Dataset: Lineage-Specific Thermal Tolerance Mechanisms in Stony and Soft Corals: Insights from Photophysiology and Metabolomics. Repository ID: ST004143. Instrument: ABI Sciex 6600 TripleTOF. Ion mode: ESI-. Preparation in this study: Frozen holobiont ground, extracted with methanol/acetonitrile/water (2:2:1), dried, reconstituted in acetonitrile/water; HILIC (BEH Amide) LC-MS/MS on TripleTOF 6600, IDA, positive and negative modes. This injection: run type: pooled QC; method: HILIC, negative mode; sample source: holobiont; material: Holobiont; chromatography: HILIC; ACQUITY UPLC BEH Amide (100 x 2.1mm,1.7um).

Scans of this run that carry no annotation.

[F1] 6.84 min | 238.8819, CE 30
DOMINANT (>60%): 134.960
MAJOR (25-60%): 178.949
MINOR (5-25%): 96.961, 223.025

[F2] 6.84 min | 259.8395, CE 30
DOMINANT (>60%): 179.883
TRACE (<5%): 99.927

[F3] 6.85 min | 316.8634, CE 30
DOMINANT (>60%): 218.894
MINOR (5-25%): 96.961, 98.958, 136.943, 138.937, 159.011, 216.895, 272.873
TRACE (<5%): 156.898, 236.915

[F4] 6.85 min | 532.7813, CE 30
DOMINANT (>60%): 434.800
MAJOR (25-60%): 336.833
MINOR (5-25%): 216.912, 336.865, 336.877, 416.792

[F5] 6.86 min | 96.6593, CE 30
DOMINANT (>60%): 79.958

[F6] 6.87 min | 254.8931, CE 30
DOMINANT (>60%): 156.927, 174.940
MAJOR (25-60%): 150.938
MINOR (5-25%): 96.962, 194.929, 236.881

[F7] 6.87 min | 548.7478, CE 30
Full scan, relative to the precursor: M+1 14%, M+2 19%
DOMINANT (>60%): 352.809, 450.779
MAJOR (25-60%): 330.842
MINOR (5-25%): 96.960
TRACE (<5%): 352.830

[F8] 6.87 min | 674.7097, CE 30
DOMINANT (>60%): 478.764, 576.729
MAJOR (25-60%): 478.786
MINOR (5-25%): 380.805, 456.811, 478.896

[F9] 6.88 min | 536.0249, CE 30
DOMINANT (>60%): 438.064
MAJOR (25-60%): 257.078
MINOR (5-25%): 86.024, 96.960, 114.024, 128.035, 170.050, 213.091, 239.067, 245.061, 291.060, 323.033, 416.022, 420.051, 518.245

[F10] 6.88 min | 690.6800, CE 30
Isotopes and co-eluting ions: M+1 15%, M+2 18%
DOMINANT (>60%): 96.960, 592.705
MAJOR (25-60%): 494.750, 592.736

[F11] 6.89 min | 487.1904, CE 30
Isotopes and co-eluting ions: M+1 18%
DOMINANT (>60%): 241.097, 457.252
MAJOR (25-60%): 355.131, 372.155, 419.198
MINOR (5-25%): 125.038, 258.132

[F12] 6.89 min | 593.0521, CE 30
DOMINANT (>60%): 495.091
MAJOR (25-60%): 314.102, 346.072
MINOR (5-25%): 374.808, 380.062

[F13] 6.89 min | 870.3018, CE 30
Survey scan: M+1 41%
DOMINANT (>60%): 772.345

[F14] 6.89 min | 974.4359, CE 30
DOMINANT (>60%): 974.456
MAJOR (25-60%): 974.424
MINOR (5-25%): 974.383
TRACE (<5%): 974.496

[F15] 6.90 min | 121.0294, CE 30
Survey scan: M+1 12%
DOMINANT (>60%): 61.020

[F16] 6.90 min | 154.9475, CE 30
DOMINANT (>60%): 59.014
TRACE (<5%): 136.941

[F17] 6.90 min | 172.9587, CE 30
DOMINANT (>60%): 136.936
MINOR (5-25%): 76.970

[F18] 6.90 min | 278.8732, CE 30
DOMINANT (>60%): 260.863

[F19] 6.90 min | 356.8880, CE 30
DOMINANT (>60%): 96.959
MAJOR (25-60%): 59.015, 280.049, 338.844
MINOR (5-25%): 258.925, 260.859

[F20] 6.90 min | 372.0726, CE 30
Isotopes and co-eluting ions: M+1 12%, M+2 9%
DOMINANT (>60%): 96.960

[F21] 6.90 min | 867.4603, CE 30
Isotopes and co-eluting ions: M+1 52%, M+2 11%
DOMINANT (>60%): 867.461
TRACE (<5%): 238.904

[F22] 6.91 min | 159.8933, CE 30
DOMINANT (>60%): 59.014, 78.958

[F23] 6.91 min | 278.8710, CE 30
DOMINANT (>60%): 260.862

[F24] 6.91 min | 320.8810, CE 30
DOMINANT (>60%): 260.860
TRACE (<5%): 158.934

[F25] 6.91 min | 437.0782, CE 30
DOMINANT (>60%): 256.087

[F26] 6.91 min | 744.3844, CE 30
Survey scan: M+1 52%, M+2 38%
DOMINANT (>60%): 744.365, 744.396

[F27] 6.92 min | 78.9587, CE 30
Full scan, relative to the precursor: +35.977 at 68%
DOMINANT (>60%): 78.960
MAJOR (25-60%): 62.965
TRACE (<5%): 59.968

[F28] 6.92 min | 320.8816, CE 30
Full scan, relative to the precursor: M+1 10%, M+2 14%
DOMINANT (>60%): 260.863

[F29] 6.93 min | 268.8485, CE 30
DOMINANT (>60%): 154.061, 260.863
MAJOR (25-60%): 78.959, 96.009, 113.035, 158.924, 190.063
MINOR (5-25%): 158.939

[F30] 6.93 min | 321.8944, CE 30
DOMINANT (>60%): 261.863
MINOR (5-25%): 96.959, 260.857
TRACE (<5%): 78.957

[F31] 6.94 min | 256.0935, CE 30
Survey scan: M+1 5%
DOMINANT (>60%): 256.236

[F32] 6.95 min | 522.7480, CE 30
DOMINANT (>60%): 238.893, 522.753
MAJOR (25-60%): 434.760
MINOR (5-25%): 440.854, 442.776, 442.796, 504.725

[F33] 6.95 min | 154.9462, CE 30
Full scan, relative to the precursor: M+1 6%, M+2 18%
DOMINANT (>60%): 59.014

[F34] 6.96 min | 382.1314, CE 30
DOMINANT (>60%): 59.014

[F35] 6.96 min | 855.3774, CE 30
DOMINANT (>60%): 855.386
MINOR (5-25%): 837.363

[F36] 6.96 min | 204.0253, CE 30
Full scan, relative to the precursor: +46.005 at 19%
DOMINANT (>60%): 114.941

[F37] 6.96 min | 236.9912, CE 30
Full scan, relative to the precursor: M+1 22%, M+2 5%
DOMINANT (>60%): 116.931, 158.963
MAJOR (25-60%): 61.990, 176.971
MINOR (5-25%): 99.928, 116.945

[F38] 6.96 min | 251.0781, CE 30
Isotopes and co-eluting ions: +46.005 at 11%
DOMINANT (>60%): 59.019

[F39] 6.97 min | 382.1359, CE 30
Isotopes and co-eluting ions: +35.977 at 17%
DOMINANT (>60%): 59.016, 119.037
MINOR (5-25%): 89.022

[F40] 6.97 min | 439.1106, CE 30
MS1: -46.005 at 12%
DOMINANT (>60%): 265.147
